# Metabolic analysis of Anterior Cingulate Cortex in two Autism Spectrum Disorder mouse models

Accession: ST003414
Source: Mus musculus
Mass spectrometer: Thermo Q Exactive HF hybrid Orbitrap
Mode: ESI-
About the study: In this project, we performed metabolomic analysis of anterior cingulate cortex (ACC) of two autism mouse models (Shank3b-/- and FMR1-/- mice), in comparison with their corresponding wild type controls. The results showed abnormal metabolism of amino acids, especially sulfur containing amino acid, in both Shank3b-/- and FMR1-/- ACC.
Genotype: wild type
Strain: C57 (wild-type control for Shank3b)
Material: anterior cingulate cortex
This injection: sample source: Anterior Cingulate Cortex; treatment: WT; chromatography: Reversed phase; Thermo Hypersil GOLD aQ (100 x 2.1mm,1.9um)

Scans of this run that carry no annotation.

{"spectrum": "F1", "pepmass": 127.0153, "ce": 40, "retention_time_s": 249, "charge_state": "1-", "peaks": [[50.3909, 78], [64.6395, 95], [87.6359, 100]]}

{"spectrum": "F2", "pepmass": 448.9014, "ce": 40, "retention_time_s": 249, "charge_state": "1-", "peaks": [[62.5988, 60], [75.1589, 76], [122.7104, 68], [148.4312, 63], [192.9023, 69], [241.7305, 69], [346.8685, 100]]}

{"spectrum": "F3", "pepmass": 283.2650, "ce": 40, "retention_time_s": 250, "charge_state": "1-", "peaks": [[70.8155, 1], [283.2651, 100]]}

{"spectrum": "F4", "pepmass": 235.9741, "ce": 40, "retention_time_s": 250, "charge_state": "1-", "peaks": [[59.0140, 100], [191.9845, 8], [208.9513, 3], [235.9741, 5]]}

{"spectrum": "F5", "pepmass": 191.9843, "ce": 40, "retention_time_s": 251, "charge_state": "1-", "peaks": [[59.0140, 100], [90.9239, 3], [107.9265, 8], [149.9372, 3], [174.9006, 3]]}

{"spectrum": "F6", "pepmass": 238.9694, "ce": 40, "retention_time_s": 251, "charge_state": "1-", "peaks": [[59.0140, 100], [61.0182, 2], [61.9884, 2], [116.9289, 63], [117.9288, 5], [142.9254, 18], [149.1447, 2], [152.9322, 4], [176.8948, 12], [194.9066, 49], [194.9281, 2], [195.9070, 5], [211.9464, 5], [220.9030, 7], [238.9698, 7]]}

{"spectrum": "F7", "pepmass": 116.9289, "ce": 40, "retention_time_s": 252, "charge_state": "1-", "peaks": [[99.9261, 34], [100.9264, 2], [116.9289, 100]]}

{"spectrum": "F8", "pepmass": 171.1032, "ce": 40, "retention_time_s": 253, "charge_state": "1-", "peaks": [[127.1132, 7], [171.1032, 100]]}

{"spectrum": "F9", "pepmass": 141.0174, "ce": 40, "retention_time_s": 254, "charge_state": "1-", "peaks": [[59.0141, 100], [89.8915, 11], [122.1608, 12]]}

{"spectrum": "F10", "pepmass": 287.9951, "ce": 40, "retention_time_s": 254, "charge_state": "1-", "peaks": [[59.0141, 100], [158.9396, 9], [203.9763, 8], [237.0725, 7], [271.2441, 7]]}

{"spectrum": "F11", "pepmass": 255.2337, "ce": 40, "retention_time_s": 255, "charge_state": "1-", "peaks": [[255.1620, 1], [255.2338, 100], [255.2973, 1]]}

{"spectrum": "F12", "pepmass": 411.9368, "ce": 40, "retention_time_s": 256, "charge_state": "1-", "peaks": [[59.0141, 100], [186.2185, 12], [234.9752, 28], [235.9747, 69]]}

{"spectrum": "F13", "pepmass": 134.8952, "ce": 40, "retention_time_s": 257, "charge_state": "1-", "peaks": [[99.9258, 5], [134.8951, 100]]}

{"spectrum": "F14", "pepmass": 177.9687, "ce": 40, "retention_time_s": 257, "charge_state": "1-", "peaks": [[59.0140, 100], [90.9236, 4], [91.9316, 3]]}

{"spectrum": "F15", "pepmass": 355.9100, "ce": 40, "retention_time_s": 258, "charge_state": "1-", "peaks": [[59.0142, 100], [71.2815, 67], [73.8104, 63], [94.4946, 63], [170.9337, 83], [177.9685, 81]]}

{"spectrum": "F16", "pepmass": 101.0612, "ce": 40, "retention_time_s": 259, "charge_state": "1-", "peaks": [[99.9262, 42], [100.9265, 43], [100.9340, 12], [101.0611, 100]]}

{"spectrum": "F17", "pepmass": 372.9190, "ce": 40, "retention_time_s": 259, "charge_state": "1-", "peaks": [[59.0141, 100], [71.8996, 18], [174.9344, 31], [208.0993, 17]]}

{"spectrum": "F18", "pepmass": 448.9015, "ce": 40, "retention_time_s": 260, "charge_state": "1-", "peaks": [[53.9400, 67], [70.2212, 76], [80.4055, 74], [149.4250, 69], [195.7353, 73], [322.4245, 68], [331.3243, 72], [344.4594, 64], [346.8712, 100]]}

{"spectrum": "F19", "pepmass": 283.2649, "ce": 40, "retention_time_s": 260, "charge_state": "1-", "peaks": [[70.8154, 1], [283.2650, 100]]}

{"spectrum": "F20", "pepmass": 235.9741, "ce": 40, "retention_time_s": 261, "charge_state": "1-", "peaks": [[59.0140, 100], [191.9845, 8], [208.9509, 2], [235.9743, 5]]}

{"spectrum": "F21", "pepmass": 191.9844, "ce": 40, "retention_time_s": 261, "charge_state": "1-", "peaks": [[59.0140, 100], [90.9237, 2], [107.9268, 5]]}

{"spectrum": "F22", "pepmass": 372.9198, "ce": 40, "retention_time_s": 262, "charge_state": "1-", "peaks": [[59.0141, 100], [115.9208, 27], [141.0049, 16], [149.1399, 16], [174.9342, 26], [236.9716, 20]]}

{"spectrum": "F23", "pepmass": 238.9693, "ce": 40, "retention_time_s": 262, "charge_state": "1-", "peaks": [[59.0141, 100], [60.0174, 3], [61.0184, 4], [116.9290, 56], [117.9289, 4], [142.9252, 15], [152.9327, 4], [176.8963, 8], [194.9065, 42], [195.9061, 4], [211.9468, 6], [220.9033, 6], [238.9715, 4]]}

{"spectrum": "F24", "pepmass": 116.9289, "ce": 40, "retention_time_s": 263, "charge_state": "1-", "peaks": [[99.9261, 33], [100.9262, 2], [116.9289, 100]]}

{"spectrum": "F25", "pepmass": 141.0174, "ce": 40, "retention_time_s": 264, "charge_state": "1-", "peaks": [[53.9600, 11], [59.0140, 100], [99.9262, 15]]}

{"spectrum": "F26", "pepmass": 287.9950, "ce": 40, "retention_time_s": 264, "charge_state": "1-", "peaks": [[59.0140, 100], [107.0936, 8], [158.0895, 8], [284.1043, 8]]}

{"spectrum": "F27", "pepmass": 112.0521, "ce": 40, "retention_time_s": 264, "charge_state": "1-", "peaks": [[59.3976, 4], [62.2299, 4], [69.8884, 3], [112.0520, 100]]}

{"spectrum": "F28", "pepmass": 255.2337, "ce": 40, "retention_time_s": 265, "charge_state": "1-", "peaks": [[255.1696, 1], [255.2336, 100], [255.3152, 1]]}

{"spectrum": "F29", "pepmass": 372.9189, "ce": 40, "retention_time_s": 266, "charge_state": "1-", "peaks": [[59.0141, 100], [76.0517, 15], [174.9340, 17], [175.1160, 17], [236.9718, 27], [356.4016, 18]]}

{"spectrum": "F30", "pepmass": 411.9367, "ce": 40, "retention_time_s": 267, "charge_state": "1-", "peaks": [[59.0140, 100], [72.9240, 14], [99.9264, 14], [101.1403, 14], [234.9756, 20], [235.9742, 63], [302.3023, 17], [328.3115, 13]]}

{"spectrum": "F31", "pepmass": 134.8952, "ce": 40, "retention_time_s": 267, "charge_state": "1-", "peaks": [[73.0659, 1], [99.9264, 6], [134.8951, 100]]}

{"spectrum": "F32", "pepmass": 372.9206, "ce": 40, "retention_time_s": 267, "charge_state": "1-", "peaks": [[59.0140, 100], [76.0095, 17], [100.9384, 14], [115.9213, 16], [119.9186, 15], [174.9340, 25], [201.8404, 16], [205.9182, 15], [300.8023, 20]]}

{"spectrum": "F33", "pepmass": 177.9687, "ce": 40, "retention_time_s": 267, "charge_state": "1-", "peaks": [[59.0140, 100], [90.9237, 3], [91.9216, 2], [151.9530, 2], [177.9681, 2]]}

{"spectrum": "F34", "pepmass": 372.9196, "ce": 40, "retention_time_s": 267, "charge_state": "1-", "peaks": [[59.0142, 100], [106.8988, 15], [177.0001, 16], [236.9730, 21], [302.2914, 15], [328.9561, 15], [344.1921, 15]]}

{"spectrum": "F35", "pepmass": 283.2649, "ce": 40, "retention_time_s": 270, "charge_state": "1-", "peaks": [[283.2650, 100], [283.3419, 1]]}

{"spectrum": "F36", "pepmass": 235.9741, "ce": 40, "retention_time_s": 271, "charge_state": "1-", "peaks": [[59.0140, 100], [191.9846, 8], [208.9511, 3], [235.9743, 5]]}

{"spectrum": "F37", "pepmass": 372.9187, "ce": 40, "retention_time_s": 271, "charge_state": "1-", "peaks": [[59.0139, 100], [85.9592, 17], [100.8680, 17], [115.1297, 18], [115.9207, 20], [128.9437, 16], [174.9335, 26], [236.9732, 21], [259.1706, 21], [319.2592, 17]]}

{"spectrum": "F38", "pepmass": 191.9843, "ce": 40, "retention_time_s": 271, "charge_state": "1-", "peaks": [[59.0141, 100], [107.9268, 7]]}

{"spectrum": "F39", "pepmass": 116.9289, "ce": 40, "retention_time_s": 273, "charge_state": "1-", "peaks": [[99.9261, 33], [100.9262, 2], [116.9289, 100]]}

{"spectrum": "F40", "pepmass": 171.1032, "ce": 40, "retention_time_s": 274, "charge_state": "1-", "peaks": [[127.1133, 10], [171.1032, 100]]}

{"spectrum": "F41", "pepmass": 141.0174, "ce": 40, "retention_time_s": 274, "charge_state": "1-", "peaks": [[59.0140, 100], [69.8858, 11], [77.9072, 11], [129.1105, 12]]}

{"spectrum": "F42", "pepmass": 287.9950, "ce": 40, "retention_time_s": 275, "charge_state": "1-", "peaks": [[54.0702, 8], [59.0141, 100], [129.9195, 9]]}

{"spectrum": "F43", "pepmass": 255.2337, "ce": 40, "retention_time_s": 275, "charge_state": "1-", "peaks": [[255.1676, 1], [255.2337, 100], [255.2971, 1], [255.3202, 1]]}

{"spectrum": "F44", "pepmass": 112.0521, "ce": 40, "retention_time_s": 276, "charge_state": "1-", "peaks": [[98.4003, 4], [107.7795, 4], [112.0520, 100]]}

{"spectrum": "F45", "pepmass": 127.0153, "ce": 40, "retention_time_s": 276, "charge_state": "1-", "peaks": [[53.8919, 93], [65.7385, 100], [100.0435, 99]]}

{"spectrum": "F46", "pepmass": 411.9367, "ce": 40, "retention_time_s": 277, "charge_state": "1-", "peaks": [[59.0140, 100], [234.9742, 26], [235.9746, 91], [237.1591, 13], [302.2974, 17]]}

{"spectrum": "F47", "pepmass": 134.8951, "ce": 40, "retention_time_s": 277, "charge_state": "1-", "peaks": [[53.0540, 1], [70.9788, 1], [99.9263, 6], [134.8951, 100]]}

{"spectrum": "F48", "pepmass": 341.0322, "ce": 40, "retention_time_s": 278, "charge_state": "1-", "peaks": [[113.0282, 30], [116.9289, 26], [161.9256, 51], [281.0125, 89], [299.0220, 100]]}

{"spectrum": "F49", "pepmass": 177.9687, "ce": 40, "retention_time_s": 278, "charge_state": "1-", "peaks": [[59.0140, 100], [90.9239, 4], [91.9319, 2], [151.9529, 2], [177.9691, 3]]}

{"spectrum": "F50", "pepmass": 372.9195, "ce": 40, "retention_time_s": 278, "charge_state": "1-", "peaks": [[59.0141, 100], [113.9206, 16], [121.9301, 16], [174.9354, 23]]}

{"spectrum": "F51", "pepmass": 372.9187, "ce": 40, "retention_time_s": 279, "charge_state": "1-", "peaks": [[59.0142, 100], [73.0717, 16], [112.1034, 16], [174.9336, 22], [212.2011, 16], [236.9740, 24]]}
